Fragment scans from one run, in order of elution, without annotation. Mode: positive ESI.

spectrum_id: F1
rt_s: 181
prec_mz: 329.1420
mz: [81.078, 95.083, 99.047, 102.057, 107.092, 109.066, 111.051, 112.108, 112.115, 120.083, 122.094, 123.078, 123.086, 127.080, 131.078, 134.099, 136.087, 137.098, 138.091, 150.100, 155.071, 159.093, 164.111, 168.105, 210.111, 228.126, 233.161, 312.148]
intensity: [163, 138, 172, 232, 180, 1000, 146, 171, 189, 687, 140, 210, 222, 199, 140, 525, 153, 170, 187, 153, 267, 140, 142, 531, 223, 800, 139, 138]

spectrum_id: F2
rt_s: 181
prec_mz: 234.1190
mz: [121.089, 122.096, 145.090, 146.096, 158.097, 159.104, 160.112, 161.117, 172.113, 173.120, 174.128, 188.144, 189.147, 198.128, 216.139]
intensity: [117, 36, 61, 70, 131, 615, 330, 44, 57, 126, 44, 1000, 95, 31, 90]

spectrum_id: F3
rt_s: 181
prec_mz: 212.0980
mz: [83.086, 84.044, 85.029, 95.018, 102.056, 130.051, 131.055]
intensity: [43, 152, 385, 32, 114, 1000, 50]

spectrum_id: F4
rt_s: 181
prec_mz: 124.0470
mz: [77.039, 78.042, 79.055, 106.066]
intensity: [1000, 40, 359, 351]

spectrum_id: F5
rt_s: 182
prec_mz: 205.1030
mz: [81.043, 95.061, 106.066, 107.064, 109.076, 120.080, 120.086, 121.080, 121.092, 122.094, 124.074, 130.065, 131.074, 132.083, 134.098, 135.106, 146.094, 146.103, 147.091, 147.107, 148.112, 160.105, 162.132, 163.126, 172.116, 173.109, 188.107, 188.143]
intensity: [229, 430, 335, 237, 257, 364, 300, 300, 225, 340, 248, 239, 298, 348, 501, 606, 279, 398, 1000, 227, 658, 293, 243, 875, 282, 248, 237, 397]

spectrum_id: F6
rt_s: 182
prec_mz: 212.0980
mz: [83.087, 84.046, 85.029, 95.013, 102.055, 130.050]
intensity: [44, 178, 399, 49, 129, 1000]

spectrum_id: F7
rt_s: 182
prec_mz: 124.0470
mz: [77.039, 78.043, 79.055, 106.065]
intensity: [1000, 47, 382, 355]

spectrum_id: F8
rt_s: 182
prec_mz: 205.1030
mz: [95.061, 107.074, 121.090, 122.095, 123.082, 123.095, 132.082, 132.092, 134.099, 135.102, 135.109, 136.112, 144.081, 145.090, 146.096, 147.094, 147.103, 148.080, 148.097, 148.112, 150.097, 159.092, 161.114, 163.125, 172.100, 187.117, 187.128, 188.143]
intensity: [681, 235, 506, 240, 337, 221, 237, 339, 515, 297, 324, 278, 341, 352, 957, 752, 462, 474, 238, 442, 291, 291, 418, 1000, 282, 275, 310, 343]

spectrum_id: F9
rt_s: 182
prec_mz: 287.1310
mz: [56.048, 79.055, 81.070, 83.055, 91.056, 95.089, 97.068, 102.056, 107.089, 108.081, 109.064, 112.078, 113.064, 125.098, 126.091, 130.052, 140.109, 140.118, 151.086, 152.144, 160.089, 162.075, 164.114, 168.102, 196.112, 242.121, 269.203, 270.133]
intensity: [195, 289, 1000, 221, 206, 276, 159, 361, 279, 164, 397, 179, 412, 206, 381, 150, 817, 203, 142, 167, 192, 287, 147, 412, 147, 154, 184, 182]

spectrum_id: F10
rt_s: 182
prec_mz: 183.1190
mz: [55.054, 83.086, 84.045, 85.025, 85.050, 108.090, 124.994, 128.065, 130.069, 139.053, 142.080, 155.075, 156.081, 157.077, 167.069]
intensity: [73, 272, 1000, 32, 42, 51, 32, 77, 41, 35, 40, 46, 71, 31, 38]

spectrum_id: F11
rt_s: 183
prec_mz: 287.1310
mz: [79.056, 81.070, 82.064, 85.032, 93.059, 95.052, 95.084, 102.056, 109.063, 109.073, 110.062, 113.059, 121.104, 122.098, 123.084, 126.094, 130.050, 134.098, 135.102, 140.108, 153.095, 168.104, 186.113, 196.124, 214.124, 214.146, 252.170, 273.102]
intensity: [237, 1000, 211, 237, 202, 220, 272, 660, 454, 529, 246, 490, 208, 428, 298, 269, 321, 217, 198, 430, 253, 671, 363, 253, 253, 217, 220, 285]

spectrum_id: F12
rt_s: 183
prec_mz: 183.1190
mz: [56.053, 81.071, 83.063, 83.080, 83.086, 83.091, 84.046, 84.090, 85.045, 85.052, 94.073, 100.113, 109.039, 115.056, 130.068, 138.047, 139.136, 142.056, 154.065, 156.082, 167.076, 168.064, 168.080, 168.098]
intensity: [33, 34, 38, 40, 122, 161, 1000, 80, 47, 31, 31, 57, 31, 38, 32, 36, 31, 37, 59, 51, 66, 39, 70, 36]

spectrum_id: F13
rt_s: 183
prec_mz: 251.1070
mz: [91.056, 111.057, 120.082, 121.091, 122.096, 123.087, 137.111, 138.086, 146.102, 148.081, 148.111, 152.108, 158.106, 162.101, 163.136, 166.089, 170.121, 174.087, 174.132, 176.108, 178.132, 192.138, 205.150, 206.115, 206.155, 207.120, 216.147, 234.194]
intensity: [340, 284, 233, 204, 198, 200, 185, 271, 179, 205, 204, 244, 185, 225, 166, 307, 236, 191, 280, 472, 196, 265, 298, 445, 1000, 165, 172, 327]

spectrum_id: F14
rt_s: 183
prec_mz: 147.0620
mz: [77.039, 78.055, 79.055, 80.053, 91.056, 105.056, 105.065, 106.066, 107.069, 117.055, 118.072, 120.085, 131.058, 131.069, 132.070, 133.064, 145.079]
intensity: [881, 37, 674, 51, 81, 37, 65, 1000, 88, 32, 56, 37, 195, 108, 486, 41, 64]

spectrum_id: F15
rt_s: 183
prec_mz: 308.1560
mz: [101.061, 109.068, 121.087, 122.096, 123.082, 123.094, 151.064, 159.110, 160.110, 164.110, 168.066, 180.110, 186.134, 202.159, 202.172, 208.092, 208.101, 226.154, 226.165, 244.169, 245.165, 250.113, 272.171, 290.142, 290.173, 290.187, 291.178, 308.152]
intensity: [115, 83, 79, 250, 654, 120, 385, 131, 153, 356, 90, 85, 143, 1000, 206, 231, 351, 83, 91, 464, 88, 233, 137, 107, 520, 104, 189, 316]

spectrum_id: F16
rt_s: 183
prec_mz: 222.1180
mz: [82.071, 91.054, 95.059, 107.076, 120.082, 121.089, 122.094, 132.084, 134.093, 134.101, 135.099, 136.112, 140.107, 141.063, 141.071, 145.087, 147.094, 148.113, 149.115, 162.101, 162.126, 163.123, 176.110, 176.143, 176.154, 177.152, 204.133, 204.142]
intensity: [106, 114, 155, 176, 211, 774, 113, 178, 105, 116, 116, 153, 100, 291, 425, 131, 97, 190, 176, 111, 125, 245, 152, 1000, 374, 178, 204, 162]

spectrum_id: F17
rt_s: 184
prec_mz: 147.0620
mz: [77.039, 78.046, 79.055, 80.060, 89.039, 91.058, 104.052, 104.058, 105.055, 105.060, 106.066, 107.050, 107.069, 115.061, 117.054, 120.080, 131.058, 131.068, 132.061, 132.070, 132.092, 145.078]
intensity: [952, 41, 621, 55, 33, 33, 94, 44, 37, 58, 1000, 34, 46, 32, 38, 109, 178, 66, 77, 497, 36, 101]

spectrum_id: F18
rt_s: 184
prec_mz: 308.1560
mz: [109.078, 122.096, 122.103, 123.083, 124.083, 134.100, 135.079, 135.088, 147.089, 150.063, 151.061, 151.072, 159.102, 160.115, 161.123, 164.107, 169.088, 186.128, 202.161, 208.095, 215.118, 226.163, 244.170, 250.110, 262.177, 262.197, 272.168, 290.176]
intensity: [83, 334, 233, 338, 123, 99, 101, 110, 69, 88, 326, 129, 94, 137, 93, 267, 82, 129, 1000, 386, 70, 224, 414, 211, 72, 89, 130, 530]

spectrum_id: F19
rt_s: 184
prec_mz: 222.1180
mz: [95.059, 107.072, 109.080, 120.082, 121.089, 122.096, 123.053, 124.079, 134.093, 134.099, 135.105, 136.078, 136.111, 141.068, 141.076, 148.110, 149.116, 150.129, 160.080, 161.114, 162.130, 163.090, 163.126, 176.111, 176.145, 177.148, 187.129, 204.146]
intensity: [191, 101, 115, 225, 708, 96, 113, 105, 90, 260, 269, 113, 95, 1000, 345, 270, 91, 103, 93, 140, 308, 91, 204, 170, 960, 175, 101, 256]

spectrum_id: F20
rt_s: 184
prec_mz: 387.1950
mz: [72.043, 76.047, 76.054, 81.031, 91.058, 96.057, 110.074, 118.051, 119.089, 142.097, 145.058, 147.086, 160.042, 160.074, 171.118, 177.099, 193.125, 196.115, 211.123, 211.137, 229.093, 232.151, 286.174, 286.191, 287.183, 289.092, 296.155, 369.211]
intensity: [146, 214, 162, 134, 137, 417, 107, 330, 227, 118, 144, 127, 160, 708, 131, 1000, 999, 106, 141, 669, 107, 153, 794, 125, 152, 127, 110, 135]

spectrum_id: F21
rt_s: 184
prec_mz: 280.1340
mz: [83.062, 108.082, 109.078, 110.075, 110.100, 117.072, 119.060, 123.098, 128.043, 134.070, 148.078, 148.111, 152.086, 152.109, 154.089, 154.099, 180.074, 181.061, 190.161, 192.178, 198.086, 198.100, 202.050, 216.144, 262.153, 262.186, 263.140, 263.150]
intensity: [224, 82, 235, 38, 57, 40, 40, 47, 41, 74, 38, 43, 124, 40, 47, 44, 61, 1000, 224, 45, 226, 45, 64, 84, 95, 37, 47, 59]

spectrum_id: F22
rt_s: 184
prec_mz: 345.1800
mz: [79.057, 87.063, 91.057, 95.047, 97.072, 102.058, 102.098, 105.075, 109.099, 118.049, 123.118, 126.062, 128.086, 130.053, 135.086, 147.088, 160.076, 162.094, 168.124, 177.099, 203.035, 226.143, 226.155, 227.152, 231.116, 244.165, 267.152, 300.199]
intensity: [188, 174, 285, 255, 215, 258, 223, 253, 196, 217, 174, 188, 179, 160, 171, 258, 342, 186, 169, 1000, 188, 212, 177, 225, 179, 666, 206, 206]

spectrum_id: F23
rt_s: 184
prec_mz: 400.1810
mz: [83.084, 104.108, 111.081, 112.079, 112.113, 125.003, 137.101, 145.063, 154.102, 164.115, 177.095, 179.110, 184.074, 184.084, 185.082, 202.161, 217.143, 222.109, 255.079, 280.154, 282.190, 290.172, 342.181, 369.222, 382.210, 383.235, 384.266, 400.187]
intensity: [53, 387, 65, 56, 86, 67, 83, 99, 55, 57, 99, 81, 1000, 331, 70, 194, 61, 58, 62, 68, 70, 75, 55, 63, 170, 53, 56, 148]

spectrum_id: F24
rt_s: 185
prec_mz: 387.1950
mz: [76.048, 83.085, 95.051, 96.055, 109.106, 111.081, 116.088, 118.049, 129.099, 131.086, 135.079, 153.099, 157.107, 160.045, 160.073, 175.115, 176.109, 177.094, 177.105, 177.111, 193.121, 210.154, 211.134, 212.138, 232.146, 268.156, 286.179, 287.182]
intensity: [152, 203, 106, 395, 118, 128, 107, 265, 102, 147, 199, 143, 115, 106, 835, 188, 128, 393, 406, 154, 619, 137, 603, 114, 186, 104, 1000, 254]

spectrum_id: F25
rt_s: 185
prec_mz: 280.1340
mz: [83.059, 83.067, 109.074, 109.084, 115.083, 134.059, 134.092, 134.101, 145.092, 148.089, 152.080, 152.090, 154.097, 165.144, 174.135, 180.082, 181.061, 190.160, 191.170, 192.109, 198.089, 198.103, 202.050, 202.122, 220.137, 234.150, 262.139, 263.139]
intensity: [220, 147, 224, 133, 105, 151, 88, 161, 118, 90, 341, 170, 126, 86, 157, 184, 1000, 646, 326, 94, 365, 89, 270, 91, 162, 134, 89, 115]

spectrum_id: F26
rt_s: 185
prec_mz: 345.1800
mz: [76.053, 81.073, 95.050, 104.110, 105.069, 107.091, 111.081, 113.061, 114.055, 118.051, 121.104, 123.122, 131.096, 135.085, 138.060, 144.085, 145.074, 151.115, 158.088, 160.074, 169.121, 177.096, 177.107, 208.131, 226.153, 231.156, 244.162, 244.176]
intensity: [226, 302, 304, 274, 211, 327, 333, 426, 211, 441, 177, 256, 246, 271, 180, 200, 234, 180, 286, 536, 252, 1000, 259, 202, 274, 190, 926, 440]

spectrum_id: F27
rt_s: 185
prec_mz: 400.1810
mz: [86.102, 104.102, 104.109, 112.112, 114.066, 118.051, 118.058, 120.079, 123.081, 125.002, 135.083, 137.066, 169.130, 184.073, 185.078, 202.157, 202.168, 258.197, 264.156, 288.213, 292.130, 297.125, 300.189, 301.108, 302.190, 313.267, 355.177, 382.265]
intensity: [57, 70, 436, 75, 54, 66, 53, 64, 54, 116, 53, 78, 67, 1000, 71, 170, 148, 54, 50, 61, 80, 59, 64, 54, 58, 98, 100, 63]

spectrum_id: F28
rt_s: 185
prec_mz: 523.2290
mz: [100.112, 166.123, 176.070, 208.065, 209.046, 212.130, 220.069, 238.071, 239.075, 256.075, 256.090, 257.173, 275.177, 307.156, 307.169, 315.082, 337.177, 338.179, 355.180, 355.192, 356.195, 357.220, 370.107, 370.122, 469.221, 487.226, 487.246, 488.230]
intensity: [88, 109, 102, 330, 110, 265, 172, 510, 78, 79, 120, 105, 102, 151, 694, 104, 1000, 152, 305, 750, 146, 88, 88, 148, 179, 172, 101, 116]

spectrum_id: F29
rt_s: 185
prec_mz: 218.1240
mz: [91.058, 97.067, 121.091, 122.087, 122.100, 123.061, 123.100, 132.084, 134.097, 135.105, 136.073, 145.074, 145.091, 146.098, 146.106, 147.104, 148.114, 159.101, 160.113, 161.111, 161.123, 172.116, 174.127, 176.144, 176.158, 188.144, 190.157, 200.150]
intensity: [147, 142, 1000, 159, 390, 103, 120, 212, 325, 196, 137, 91, 254, 302, 351, 137, 160, 106, 945, 163, 167, 110, 428, 658, 138, 169, 108, 176]

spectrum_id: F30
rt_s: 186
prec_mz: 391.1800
mz: [98.065, 100.115, 112.110, 130.049, 130.059, 141.055, 141.062, 145.067, 150.058, 158.100, 162.046, 168.134, 168.145, 205.071, 208.056, 208.065, 209.066, 212.120, 212.134, 229.140, 238.065, 253.097, 275.181, 307.166, 355.192, 356.187, 374.205, 391.186]
intensity: [153, 426, 208, 508, 214, 158, 144, 136, 130, 160, 126, 283, 249, 133, 324, 604, 142, 442, 1000, 140, 231, 235, 133, 144, 153, 202, 202, 244]

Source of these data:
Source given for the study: cover crops
Preparation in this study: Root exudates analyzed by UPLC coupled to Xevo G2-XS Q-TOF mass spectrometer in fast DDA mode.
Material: root exudate
Title: CoverCrop RootExudates LCMS/MS DDA
